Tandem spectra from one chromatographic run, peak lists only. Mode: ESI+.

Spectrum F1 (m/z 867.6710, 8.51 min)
(277.111, 5)
(457.285, 5)
(479.253, 5)
(537.393, 100)
(538.396, 58)
(539.392, 16)

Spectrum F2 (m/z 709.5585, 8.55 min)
(95.087, 4)
(185.074, 4)
(186.087, 4)
(189.133, 5)
(257.265, 5)
(293.131, 4)
(321.201, 5)
(349.269, 7)
(351.252, 10)
(351.289, 6)
(353.266, 100)
(354.274, 21)
(355.165, 5)
(376.323, 5)
(378.926, 4)
(379.281, 85)
(380.287, 21)
(381.289, 8)

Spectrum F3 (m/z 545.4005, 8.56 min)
(104.104, 11)
(107.053, 25)
(153.013, 11)
(193.196, 10)
(193.967, 15)
(211.176, 15)
(216.192, 11)
(255.089, 17)
(267.114, 15)
(305.233, 12)
(341.362, 12)
(361.279, 11)
(373.294, 11)
(399.319, 14)
(500.331, 11)
(505.337, 10)
(543.316, 10)
(545.399, 100)

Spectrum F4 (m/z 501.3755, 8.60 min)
(121.099, 6)
(129.104, 6)
(155.068, 6)
(168.073, 6)
(169.100, 6)
(176.064, 7)
(178.093, 6)
(179.034, 7)
(184.071, 7)
(186.073, 7)
(197.076, 8)
(199.100, 6)
(211.092, 8)
(240.058, 6)
(242.080, 9)
(302.973, 7)
(480.870, 9)
(501.378, 100)

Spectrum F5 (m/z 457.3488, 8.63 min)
(132.100, 6)
(163.057, 6)
(167.079, 5)
(181.077, 4)
(200.128, 4)
(215.166, 5)
(216.899, 6)
(220.149, 5)
(225.126, 4)
(237.144, 5)
(243.173, 4)
(247.169, 5)
(255.066, 5)
(280.234, 5)
(292.736, 4)
(373.185, 6)
(421.815, 5)
(457.349, 100)

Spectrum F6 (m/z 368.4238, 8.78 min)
(84.101, 7)
(105.071, 11)
(109.099, 10)
(184.898, 8)
(210.112, 8)
(215.176, 8)
(247.908, 12)
(258.730, 8)
(268.259, 7)
(282.004, 8)
(291.113, 7)
(313.196, 8)
(324.193, 12)
(324.325, 60)
(325.319, 30)
(340.683, 7)
(351.335, 7)
(368.425, 100)

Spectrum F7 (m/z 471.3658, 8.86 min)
(63.929, 10)
(113.000, 10)
(119.944, 10)
(148.081, 13)
(153.091, 10)
(166.174, 10)
(182.892, 11)
(219.039, 10)
(285.970, 14)
(296.291, 11)
(307.126, 10)
(313.773, 12)
(340.371, 12)
(341.298, 11)
(363.164, 19)
(372.246, 11)
(385.173, 10)
(471.364, 100)

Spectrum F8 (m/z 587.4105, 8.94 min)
(110.058, 16)
(127.068, 16)
(155.068, 17)
(171.065, 21)
(189.122, 17)
(280.149, 30)
(305.188, 21)
(305.243, 20)
(317.180, 25)
(351.197, 21)
(371.169, 17)
(421.258, 72)
(422.259, 22)
(433.329, 16)
(469.362, 16)
(528.326, 17)
(585.371, 53)
(587.411, 100)

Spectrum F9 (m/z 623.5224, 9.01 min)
(117.095, 7)
(124.088, 6)
(157.127, 6)
(174.126, 5)
(183.086, 6)
(231.213, 6)
(234.106, 5)
(293.143, 5)
(337.188, 5)
(347.305, 8)
(364.760, 5)
(367.138, 5)
(377.327, 6)
(421.269, 9)
(539.408, 6)
(620.543, 5)
(621.405, 7)
(623.524, 100)

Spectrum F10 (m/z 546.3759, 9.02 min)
(109.107, 15)
(120.859, 10)
(123.043, 11)
(131.000, 11)
(161.061, 10)
(163.106, 11)
(174.901, 11)
(199.117, 11)
(235.131, 10)
(287.196, 12)
(313.246, 11)
(322.171, 18)
(377.200, 13)
(378.226, 20)
(434.250, 34)
(543.364, 14)
(544.353, 20)
(546.378, 100)

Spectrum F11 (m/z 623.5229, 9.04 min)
(180.076, 9)
(205.216, 9)
(211.090, 8)
(217.747, 8)
(222.086, 8)
(239.080, 8)
(256.112, 9)
(308.151, 10)
(406.998, 8)
(421.257, 14)
(436.817, 9)
(461.303, 8)
(521.288, 9)
(539.311, 10)
(578.345, 8)
(580.412, 9)
(620.388, 9)
(623.523, 100)

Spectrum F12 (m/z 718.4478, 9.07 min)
(146.191, 9)
(184.076, 18)
(288.207, 9)
(334.164, 9)
(337.772, 10)
(365.301, 27)
(377.242, 20)
(377.300, 35)
(378.346, 9)
(389.301, 9)
(397.196, 9)
(412.418, 9)
(546.297, 15)
(548.301, 9)
(598.400, 9)
(604.347, 9)
(658.423, 12)
(718.450, 100)

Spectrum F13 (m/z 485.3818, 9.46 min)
(99.043, 10)
(113.088, 11)
(185.978, 11)
(201.097, 13)
(215.112, 9)
(221.077, 13)
(226.106, 8)
(243.232, 11)
(243.270, 13)
(249.111, 11)
(314.824, 11)
(320.154, 13)
(321.351, 11)
(329.173, 9)
(335.245, 13)
(370.224, 10)
(443.414, 13)
(485.380, 100)

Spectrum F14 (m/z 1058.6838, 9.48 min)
(163.062, 4)
(282.321, 4)
(318.293, 5)
(357.066, 5)
(519.035, 4)
(554.517, 12)
(555.518, 7)
(572.525, 100)
(573.527, 45)
(573.593, 5)
(574.539, 8)
(590.227, 4)
(682.588, 4)
(743.159, 4)

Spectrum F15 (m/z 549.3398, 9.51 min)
(124.050, 28)
(165.052, 42)
(166.123, 26)
(167.072, 55)
(183.066, 82)
(185.080, 100)
(207.064, 24)
(225.135, 26)
(247.210, 23)
(265.062, 32)
(325.086, 24)
(379.209, 28)
(437.214, 28)
(438.217, 29)
(439.232, 36)
(489.306, 73)
(491.331, 46)
(549.336, 76)

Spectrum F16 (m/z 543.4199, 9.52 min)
(128.076, 17)
(139.075, 14)
(140.077, 16)
(156.069, 13)
(165.051, 23)
(169.087, 14)
(183.067, 16)
(185.086, 24)
(197.086, 13)
(198.076, 13)
(207.063, 13)
(212.125, 13)
(258.136, 23)
(370.258, 37)
(482.387, 16)
(482.467, 16)
(497.205, 13)
(543.418, 100)

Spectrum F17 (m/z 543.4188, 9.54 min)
(109.103, 20)
(137.062, 19)
(139.082, 31)
(155.014, 19)
(176.104, 19)
(181.085, 18)
(183.066, 21)
(185.082, 61)
(225.079, 35)
(258.136, 28)
(264.122, 39)
(284.285, 25)
(328.214, 20)
(360.173, 19)
(370.257, 32)
(373.724, 19)
(482.382, 40)
(543.422, 100)

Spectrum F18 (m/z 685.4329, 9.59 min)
(113.069, 15)
(146.078, 15)
(184.072, 13)
(281.067, 12)
(319.230, 13)
(327.203, 13)
(343.278, 19)
(391.280, 13)
(393.213, 14)
(399.287, 12)
(402.339, 13)
(420.270, 13)
(490.222, 15)
(497.157, 15)
(607.158, 14)
(668.432, 15)
(683.448, 17)
(685.436, 100)

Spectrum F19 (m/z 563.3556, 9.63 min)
(86.061, 18)
(128.958, 19)
(129.104, 22)
(133.087, 18)
(151.074, 31)
(164.946, 20)
(174.134, 19)
(179.073, 19)
(194.056, 18)
(197.076, 29)
(209.110, 18)
(282.282, 20)
(310.312, 47)
(385.166, 19)
(431.251, 21)
(503.330, 53)
(560.394, 23)
(563.350, 100)

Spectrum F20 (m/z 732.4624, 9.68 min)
(184.073, 75)
(185.075, 6)
(244.893, 6)
(260.166, 7)
(273.253, 5)
(288.155, 8)
(289.162, 7)
(304.153, 5)
(306.166, 11)
(307.177, 8)
(352.203, 6)
(560.319, 6)
(597.429, 7)
(612.421, 5)
(672.432, 9)
(728.463, 6)
(730.444, 9)
(732.465, 100)

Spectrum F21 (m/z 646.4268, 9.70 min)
(207.133, 5)
(216.099, 5)
(216.142, 5)
(234.151, 9)
(235.152, 8)
(262.142, 6)
(280.153, 14)
(281.157, 6)
(283.113, 6)
(362.155, 7)
(474.277, 9)
(475.289, 4)
(534.299, 9)
(535.308, 5)
(586.404, 15)
(587.408, 6)
(644.409, 7)
(646.426, 100)

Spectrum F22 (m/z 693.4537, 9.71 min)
(184.075, 3)
(209.190, 3)
(211.094, 5)
(227.130, 5)
(239.249, 4)
(371.164, 4)
(437.211, 7)
(437.281, 4)
(438.217, 4)
(505.350, 16)
(505.419, 4)
(506.352, 6)
(551.527, 3)
(633.392, 4)
(690.445, 6)
(691.461, 7)
(691.553, 6)
(693.452, 100)

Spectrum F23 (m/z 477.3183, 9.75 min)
(143.069, 10)
(153.055, 19)
(171.065, 10)
(206.117, 11)
(208.134, 9)
(211.061, 12)
(240.129, 10)
(253.063, 9)
(254.069, 9)
(258.189, 13)
(259.191, 10)
(305.174, 10)
(309.041, 9)
(365.063, 10)
(365.193, 47)
(461.544, 10)
(475.379, 9)
(477.319, 100)

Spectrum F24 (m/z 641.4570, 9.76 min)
(234.145, 28)
(235.132, 33)
(244.128, 23)
(251.139, 22)
(253.133, 22)
(260.130, 41)
(278.136, 32)
(280.155, 100)
(298.165, 76)
(327.400, 19)
(340.162, 20)
(389.192, 20)
(477.321, 88)
(478.323, 48)
(479.328, 28)
(584.388, 47)
(586.392, 23)
(639.430, 36)

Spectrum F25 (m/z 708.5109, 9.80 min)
(112.119, 13)
(184.072, 100)
(185.078, 26)
(306.176, 13)
(366.188, 13)
(472.343, 19)
(495.261, 51)
(531.446, 12)
(536.207, 13)
(551.329, 97)
(552.333, 14)
(553.338, 15)
(591.425, 14)
(607.389, 47)
(608.398, 19)
(648.326, 13)
(663.444, 55)
(664.456, 25)

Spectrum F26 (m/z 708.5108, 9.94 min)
(184.075, 33)
(321.250, 7)
(347.237, 7)
(403.348, 8)
(470.564, 7)
(495.264, 33)
(551.325, 50)
(552.335, 16)
(607.008, 7)
(607.389, 100)
(607.464, 14)
(608.395, 55)
(609.395, 19)
(610.404, 9)
(663.451, 61)
(664.454, 47)
(665.457, 13)
(705.422, 11)

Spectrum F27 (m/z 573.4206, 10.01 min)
(90.975, 10)
(105.081, 12)
(135.122, 12)
(177.092, 15)
(193.080, 13)
(195.095, 11)
(220.093, 16)
(247.105, 13)
(248.088, 11)
(248.124, 13)
(317.254, 10)
(331.233, 14)
(348.186, 11)
(387.255, 12)
(461.296, 46)
(462.324, 12)
(571.414, 21)
(573.421, 100)

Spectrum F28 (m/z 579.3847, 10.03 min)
(132.100, 12)
(133.085, 16)
(193.082, 18)
(211.092, 13)
(243.852, 13)
(304.178, 18)
(351.178, 13)
(371.144, 13)
(397.176, 14)
(402.283, 12)
(465.251, 21)
(466.252, 14)
(467.272, 23)
(468.245, 17)
(545.346, 13)
(559.355, 14)
(577.368, 35)
(579.386, 100)

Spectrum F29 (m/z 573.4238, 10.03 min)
(152.102, 14)
(169.100, 13)
(221.127, 12)
(247.102, 16)
(248.097, 21)
(249.095, 15)
(311.295, 13)
(331.241, 22)
(349.173, 23)
(359.231, 12)
(359.260, 13)
(460.262, 14)
(461.258, 13)
(461.293, 34)
(462.291, 23)
(465.246, 15)
(530.601, 14)
(573.421, 100)

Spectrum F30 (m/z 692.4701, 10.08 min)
(129.057, 13)
(184.081, 14)
(227.126, 13)
(243.877, 14)
(245.155, 14)
(384.110, 15)
(387.229, 15)
(437.365, 14)
(520.308, 21)
(550.335, 14)
(551.327, 21)
(630.418, 13)
(632.445, 38)
(633.465, 19)
(663.449, 13)
(689.521, 48)
(690.517, 54)
(692.471, 100)

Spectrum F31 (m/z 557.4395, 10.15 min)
(107.972, 3)
(113.136, 3)
(163.078, 3)
(223.068, 3)
(229.933, 3)
(266.274, 3)
(275.081, 3)
(284.819, 3)
(286.187, 3)
(299.042, 3)
(314.175, 3)
(327.200, 3)
(418.297, 3)
(441.337, 3)
(495.346, 3)
(540.516, 3)
(554.198, 3)
(557.440, 100)

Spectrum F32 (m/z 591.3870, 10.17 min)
(149.061, 12)
(165.054, 16)
(184.893, 9)
(193.051, 14)
(195.057, 12)
(211.060, 35)
(213.071, 17)
(285.132, 28)
(309.150, 9)
(309.316, 14)
(310.311, 25)
(312.321, 12)
(419.245, 13)
(479.258, 23)
(480.260, 13)
(481.282, 11)
(531.363, 14)
(591.384, 100)

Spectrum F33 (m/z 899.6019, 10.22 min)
(177.116, 7)
(192.983, 5)
(217.960, 5)
(219.175, 16)
(219.201, 6)
(220.177, 7)
(235.183, 6)
(349.177, 6)
(393.157, 6)
(434.190, 5)
(593.414, 5)
(682.479, 5)
(716.588, 5)
(728.927, 5)
(757.580, 5)
(896.715, 7)
(897.591, 7)
(899.602, 100)

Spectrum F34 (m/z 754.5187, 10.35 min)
(87.044, 64)
(117.090, 33)
(145.085, 56)
(200.122, 69)
(201.167, 31)
(203.130, 100)
(229.142, 88)
(230.140, 39)
(244.168, 31)
(287.683, 37)
(319.215, 50)
(334.165, 67)
(343.712, 34)
(352.183, 49)
(417.227, 33)
(441.276, 43)
(749.550, 32)
(754.526, 58)

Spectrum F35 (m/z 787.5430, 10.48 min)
(125.002, 14)
(125.096, 15)
(184.074, 100)
(190.890, 12)
(236.138, 11)
(253.874, 11)
(282.819, 14)
(335.092, 11)
(380.820, 11)
(617.516, 14)
(619.517, 11)
(705.542, 19)
(727.521, 14)
(729.540, 12)
(730.501, 16)
(783.518, 15)
(786.001, 19)
(787.538, 50)

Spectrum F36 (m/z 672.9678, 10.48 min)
(87.050, 36)
(108.088, 35)
(109.105, 41)
(145.086, 47)
(157.123, 74)
(177.120, 66)
(211.084, 42)
(235.153, 36)
(264.179, 53)
(277.204, 32)
(425.416, 35)
(504.939, 38)
(527.346, 53)
(610.465, 63)
(612.413, 34)
(669.928, 100)
(669.992, 65)
(670.424, 37)

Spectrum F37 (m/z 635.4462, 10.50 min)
(149.935, 12)
(189.054, 13)
(242.284, 15)
(243.285, 11)
(268.321, 13)
(282.321, 11)
(284.815, 12)
(310.311, 12)
(313.192, 11)
(342.785, 13)
(419.228, 14)
(521.307, 16)
(523.333, 14)
(537.341, 11)
(590.469, 11)
(599.692, 14)
(633.435, 69)
(635.451, 100)

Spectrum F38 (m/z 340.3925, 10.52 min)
(81.075, 14)
(84.046, 13)
(84.080, 12)
(91.055, 11)
(97.066, 12)
(100.094, 8)
(107.090, 14)
(144.095, 11)
(163.037, 11)
(166.061, 9)
(211.101, 8)
(215.094, 9)
(217.157, 9)
(229.095, 9)
(275.017, 10)
(297.332, 9)
(338.334, 13)
(340.392, 100)

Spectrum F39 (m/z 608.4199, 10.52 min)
(87.048, 31)
(155.110, 27)
(158.963, 25)
(164.923, 25)
(213.000, 27)
(217.125, 26)
(221.055, 25)
(225.083, 29)
(275.159, 24)
(285.013, 25)
(293.188, 26)
(323.191, 25)
(383.162, 40)
(495.293, 35)
(605.401, 33)
(605.422, 44)
(606.416, 38)
(608.425, 100)

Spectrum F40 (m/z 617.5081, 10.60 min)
(125.142, 25)
(158.964, 34)
(166.053, 23)
(177.198, 25)
(189.092, 23)
(203.176, 39)
(221.085, 23)
(241.110, 23)
(245.155, 28)
(316.228, 22)
(337.264, 25)
(352.125, 28)
(357.141, 23)
(379.216, 22)
(507.358, 23)
(557.168, 28)
(615.581, 100)
(617.508, 23)

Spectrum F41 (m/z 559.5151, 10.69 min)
(130.096, 20)
(166.102, 18)
(196.119, 19)
(215.156, 18)
(221.009, 16)
(249.102, 21)
(249.152, 22)
(260.237, 20)
(278.245, 25)
(353.164, 19)
(367.338, 17)
(472.197, 17)
(485.464, 16)
(499.336, 16)
(541.450, 16)
(552.076, 21)
(557.446, 21)
(559.522, 100)

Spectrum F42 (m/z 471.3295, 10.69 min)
(156.085, 12)
(161.129, 14)
(184.882, 14)
(189.013, 11)
(220.135, 19)
(251.095, 11)
(259.124, 11)
(261.125, 11)
(309.825, 16)
(329.122, 14)
(332.212, 12)
(360.226, 14)
(416.315, 11)
(427.297, 14)
(438.247, 12)
(469.375, 17)
(469.449, 12)
(471.329, 100)

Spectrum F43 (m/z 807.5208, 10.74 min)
(55.063, 15)
(135.120, 15)
(184.078, 18)
(206.137, 19)
(212.125, 17)
(224.119, 15)
(284.805, 15)
(291.156, 18)
(343.119, 15)
(360.859, 16)
(429.291, 16)
(451.279, 15)
(738.547, 42)
(739.548, 16)
(745.496, 15)
(751.588, 17)
(805.508, 35)
(807.526, 100)

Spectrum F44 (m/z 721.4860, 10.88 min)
(95.101, 17)
(109.101, 14)
(134.075, 15)
(142.937, 45)
(147.077, 23)
(176.028, 20)
(263.214, 16)
(267.081, 24)
(267.114, 15)
(268.999, 15)
(285.097, 22)
(287.243, 16)
(314.958, 16)
(341.164, 16)
(559.518, 15)
(577.609, 15)
(719.464, 41)
(721.487, 100)

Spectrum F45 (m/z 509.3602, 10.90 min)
(133.106, 14)
(142.938, 31)
(148.130, 14)
(160.950, 14)
(161.137, 14)
(171.003, 14)
(189.013, 14)
(246.012, 14)
(256.262, 28)
(282.280, 14)
(285.111, 18)
(337.006, 14)
(339.144, 15)
(384.184, 14)
(397.233, 26)
(469.332, 30)
(507.337, 19)
(509.366, 100)

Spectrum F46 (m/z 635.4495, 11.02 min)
(94.069, 7)
(119.086, 5)
(242.287, 5)
(254.286, 9)
(284.963, 6)
(341.197, 7)
(361.188, 5)
(383.012, 5)
(411.210, 7)
(482.532, 8)
(521.306, 16)
(523.324, 17)
(574.484, 5)
(586.385, 5)
(594.083, 5)
(632.469, 8)
(633.438, 39)
(635.449, 100)

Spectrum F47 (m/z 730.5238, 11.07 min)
(115.074, 11)
(140.077, 11)
(157.125, 17)
(184.073, 14)
(235.150, 11)
(261.166, 10)
(369.227, 23)
(371.212, 9)
(371.249, 9)
(618.397, 12)
(621.359, 10)
(685.453, 13)
(686.438, 15)
(727.473, 17)
(727.981, 11)
(728.506, 15)
(728.972, 12)
(730.523, 100)

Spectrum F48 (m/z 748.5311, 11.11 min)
(95.086, 8)
(175.135, 8)
(228.093, 13)
(256.816, 8)
(330.166, 13)
(340.213, 10)
(429.335, 8)
(430.282, 11)
(554.410, 10)
(620.486, 9)
(633.452, 8)
(667.529, 14)
(688.516, 20)
(689.499, 24)
(689.508, 8)
(745.539, 10)
(746.556, 9)
(748.534, 100)

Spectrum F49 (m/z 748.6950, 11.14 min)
(121.132, 10)
(150.080, 9)
(155.001, 9)
(335.288, 8)
(339.284, 8)
(356.293, 9)
(383.322, 8)
(387.251, 8)
(536.206, 9)
(609.891, 8)
(665.104, 9)
(683.682, 10)
(688.660, 35)
(689.665, 12)
(689.765, 10)
(690.666, 10)
(745.730, 11)
(748.696, 100)

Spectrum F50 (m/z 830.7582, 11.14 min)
(145.122, 10)
(149.013, 13)
(198.942, 10)
(208.944, 11)
(217.179, 11)
(231.212, 12)
(235.961, 10)
(249.182, 10)
(269.312, 12)
(279.295, 12)
(334.235, 18)
(342.838, 14)
(605.686, 13)
(660.615, 11)
(762.443, 10)
(827.849, 11)
(828.739, 17)
(830.758, 100)

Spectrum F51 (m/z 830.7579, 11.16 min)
(99.105, 8)
(117.118, 9)
(206.183, 8)
(213.175, 8)
(227.006, 10)
(270.227, 10)
(289.013, 8)
(311.214, 8)
(334.238, 8)
(335.241, 8)
(339.262, 7)
(347.307, 7)
(359.207, 7)
(567.494, 7)
(658.558, 8)
(770.757, 11)
(828.743, 20)
(830.754, 100)

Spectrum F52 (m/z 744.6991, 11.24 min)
(118.112, 10)
(118.149, 12)
(200.170, 12)
(216.971, 16)
(263.234, 11)
(311.358, 11)
(377.306, 10)
(381.324, 11)
(423.353, 14)
(452.374, 11)
(481.366, 11)
(551.339, 13)
(648.745, 10)
(702.608, 11)
(703.662, 11)
(742.692, 26)
(742.784, 12)
(744.701, 100)

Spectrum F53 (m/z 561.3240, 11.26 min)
(133.023, 13)
(158.956, 12)
(178.027, 12)
(208.886, 12)
(242.287, 16)
(278.914, 12)
(309.135, 13)
(332.901, 15)
(367.063, 12)
(421.498, 11)
(451.288, 22)
(457.271, 11)
(502.583, 12)
(515.310, 33)
(541.236, 12)
(559.375, 84)
(559.515, 100)
(561.322, 87)

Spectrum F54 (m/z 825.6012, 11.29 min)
(107.061, 43)
(107.964, 38)
(158.876, 43)
(238.073, 44)
(266.140, 38)
(288.164, 47)
(316.150, 57)
(334.164, 72)
(350.032, 38)
(352.175, 100)
(478.326, 45)
(527.141, 37)
(643.587, 41)
(649.453, 48)
(768.525, 48)
(770.552, 44)
(823.549, 38)
(825.593, 96)

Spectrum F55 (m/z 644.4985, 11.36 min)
(139.093, 38)
(180.153, 36)
(194.128, 37)
(211.064, 38)
(213.076, 100)
(214.077, 62)
(279.157, 46)
(281.127, 35)
(391.282, 94)
(423.210, 70)
(424.204, 34)
(475.292, 37)
(525.727, 41)
(532.363, 46)
(535.323, 39)
(588.558, 40)
(641.429, 55)
(642.474, 36)

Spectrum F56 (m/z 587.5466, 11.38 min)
(92.981, 14)
(95.089, 20)
(136.055, 15)
(175.095, 16)
(190.023, 12)
(232.972, 13)
(241.024, 14)
(255.136, 12)
(280.128, 18)
(303.818, 13)
(313.273, 13)
(314.277, 13)
(380.239, 13)
(430.896, 13)
(463.156, 16)
(528.425, 15)
(528.562, 13)
(587.547, 100)

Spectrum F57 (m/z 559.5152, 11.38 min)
(82.949, 21)
(119.082, 16)
(191.143, 19)
(216.923, 17)
(221.050, 17)
(226.878, 15)
(303.146, 15)
(324.129, 15)
(347.282, 17)
(364.980, 16)
(380.352, 19)
(449.289, 18)
(483.464, 18)
(512.485, 18)
(532.770, 16)
(539.398, 18)
(557.370, 17)
(559.515, 100)

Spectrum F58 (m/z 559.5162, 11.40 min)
(86.099, 21)
(90.977, 21)
(124.092, 22)
(159.124, 23)
(163.001, 18)
(184.893, 20)
(189.165, 26)
(190.955, 25)
(192.036, 22)
(231.091, 17)
(253.082, 19)
(339.157, 18)
(359.206, 18)
(445.696, 17)
(467.872, 21)
(515.307, 33)
(556.421, 18)
(559.514, 100)

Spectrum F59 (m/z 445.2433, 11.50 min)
(98.122, 46)
(110.033, 58)
(121.102, 61)
(175.957, 53)
(240.901, 55)
(240.972, 49)
(255.137, 46)
(284.149, 62)
(295.185, 64)
(325.007, 51)
(341.195, 66)
(343.198, 45)
(346.195, 68)
(354.133, 55)
(388.256, 50)
(399.246, 75)
(443.350, 100)
(443.441, 70)

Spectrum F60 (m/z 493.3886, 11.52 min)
(86.063, 15)
(123.116, 12)
(135.120, 11)
(148.986, 11)
(162.997, 11)
(191.179, 11)
(198.112, 13)
(204.992, 15)
(269.139, 22)
(287.257, 12)
(363.801, 12)
(377.057, 11)
(381.263, 100)
(381.312, 12)
(381.803, 12)
(382.271, 39)
(405.330, 12)
(493.389, 52)

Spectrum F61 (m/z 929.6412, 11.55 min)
(46.978, 18)
(83.092, 25)
(115.128, 23)
(157.142, 18)
(158.976, 19)
(163.012, 18)
(165.923, 25)
(184.077, 23)
(200.122, 20)
(218.918, 41)
(233.179, 21)
(367.201, 22)
(452.945, 20)
(617.523, 23)
(759.490, 19)
(843.673, 20)
(891.974, 21)
(929.642, 100)

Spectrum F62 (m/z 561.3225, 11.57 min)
(80.951, 13)
(115.964, 11)
(197.119, 12)
(215.126, 12)
(250.066, 14)
(304.293, 11)
(335.380, 13)
(356.286, 13)
(395.024, 13)
(405.063, 13)
(452.307, 12)
(513.327, 12)
(518.523, 14)
(532.857, 13)
(558.483, 20)
(559.376, 41)
(559.509, 100)
(561.320, 58)

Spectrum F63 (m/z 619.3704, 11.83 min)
(87.045, 22)
(129.057, 21)
(135.118, 18)
(216.924, 38)
(226.951, 24)
(291.216, 18)
(302.805, 19)
(342.319, 17)
(385.175, 20)
(425.152, 18)
(443.206, 20)
(511.479, 20)
(515.332, 19)
(559.512, 37)
(575.368, 19)
(616.500, 18)
(617.425, 18)
(619.372, 100)

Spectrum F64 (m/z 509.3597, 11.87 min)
(90.979, 19)
(102.091, 17)
(106.958, 18)
(160.028, 22)
(169.048, 20)
(191.070, 20)
(191.098, 21)
(249.113, 21)
(256.267, 22)
(280.150, 18)
(287.169, 23)
(316.121, 19)
(381.366, 20)
(394.371, 17)
(461.761, 21)
(469.374, 26)
(507.281, 21)
(509.359, 100)

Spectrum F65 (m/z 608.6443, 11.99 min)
(138.964, 9)
(174.017, 9)
(206.196, 9)
(269.241, 9)
(332.284, 9)
(339.232, 9)
(343.349, 9)
(401.416, 11)
(473.317, 8)
(500.453, 9)
(501.428, 12)
(568.199, 12)
(588.601, 8)
(604.632, 9)
(605.640, 13)
(606.124, 10)
(606.794, 12)
(608.642, 100)

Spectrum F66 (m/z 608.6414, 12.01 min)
(87.076, 22)
(132.151, 17)
(174.137, 16)
(216.997, 14)
(271.221, 19)
(287.285, 14)
(343.356, 19)
(350.336, 14)
(353.966, 19)
(371.311, 15)
(371.340, 16)
(443.359, 18)
(531.663, 14)
(605.613, 21)
(605.650, 16)
(605.741, 20)
(606.620, 24)
(608.645, 100)

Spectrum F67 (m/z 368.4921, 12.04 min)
(97.114, 32)
(104.116, 27)
(114.936, 27)
(119.108, 32)
(133.123, 42)
(161.163, 36)
(173.021, 24)
(175.191, 29)
(176.189, 36)
(186.216, 55)
(189.154, 31)
(217.238, 24)
(248.294, 37)
(259.296, 25)
(324.385, 100)
(325.385, 64)
(326.260, 27)
(349.379, 25)

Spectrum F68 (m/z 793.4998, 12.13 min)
(90.978, 12)
(127.152, 12)
(154.046, 12)
(176.080, 13)
(203.042, 12)
(226.953, 12)
(251.172, 12)
(279.122, 12)
(327.198, 12)
(333.172, 12)
(393.243, 14)
(418.238, 12)
(623.385, 12)
(756.616, 12)
(789.578, 12)
(790.540, 15)
(791.550, 19)
(793.496, 100)

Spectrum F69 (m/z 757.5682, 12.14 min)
(87.042, 8)
(117.097, 7)
(157.122, 12)
(158.966, 8)
(184.071, 16)
(185.080, 7)
(199.850, 8)
(226.957, 7)
(355.059, 10)
(429.073, 11)
(473.384, 7)
(474.025, 7)
(627.545, 7)
(645.456, 10)
(646.462, 10)
(715.018, 7)
(727.452, 8)
(757.569, 100)

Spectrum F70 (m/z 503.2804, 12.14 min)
(90.973, 15)
(168.075, 18)
(176.072, 17)
(184.887, 15)
(209.006, 16)
(219.003, 21)
(243.942, 17)
(305.129, 26)
(339.154, 15)
(357.138, 16)
(429.983, 19)
(437.252, 19)
(457.278, 35)
(460.285, 16)
(483.834, 17)
(485.191, 15)
(501.385, 24)
(503.285, 100)

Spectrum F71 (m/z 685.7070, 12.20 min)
(139.097, 12)
(150.109, 12)
(153.160, 12)
(177.192, 13)
(207.111, 12)
(217.168, 11)
(221.170, 11)
(225.163, 15)
(341.158, 20)
(355.212, 17)
(359.166, 21)
(360.182, 13)
(429.269, 12)
(572.732, 13)
(591.507, 12)
(643.546, 13)
(682.196, 12)
(685.711, 100)

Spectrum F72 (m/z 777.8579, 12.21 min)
(70.979, 16)
(200.199, 16)
(205.164, 15)
(255.252, 19)
(270.906, 14)
(284.204, 18)
(313.293, 14)
(368.923, 13)
(417.402, 13)
(437.377, 17)
(521.610, 13)
(549.803, 13)
(618.495, 14)
(651.764, 14)
(767.639, 16)
(775.702, 15)
(775.839, 46)
(777.857, 100)

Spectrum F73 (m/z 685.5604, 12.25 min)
(168.068, 10)
(177.154, 16)
(219.106, 10)
(226.995, 10)
(231.949, 10)
(243.234, 11)
(283.313, 11)
(296.240, 10)
(316.924, 10)
(317.271, 10)
(332.220, 10)
(361.091, 10)
(433.099, 10)
(499.441, 10)
(627.334, 11)
(682.726, 13)
(683.563, 23)
(685.564, 100)

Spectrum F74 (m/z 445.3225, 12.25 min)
(111.063, 15)
(176.100, 15)
(183.018, 13)
(184.924, 12)
(206.927, 13)
(208.936, 15)
(227.001, 14)
(251.081, 12)
(269.956, 15)
(287.201, 15)
(342.271, 14)
(343.132, 12)
(358.220, 13)
(359.364, 17)
(399.314, 40)
(403.368, 24)
(443.424, 28)
(445.321, 100)

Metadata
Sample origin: Mus musculus
Acquired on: maXis
Method: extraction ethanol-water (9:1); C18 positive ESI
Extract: ethanol-water (9:1)
Genotype: germ free
Health: healthy
Sex: female
Study: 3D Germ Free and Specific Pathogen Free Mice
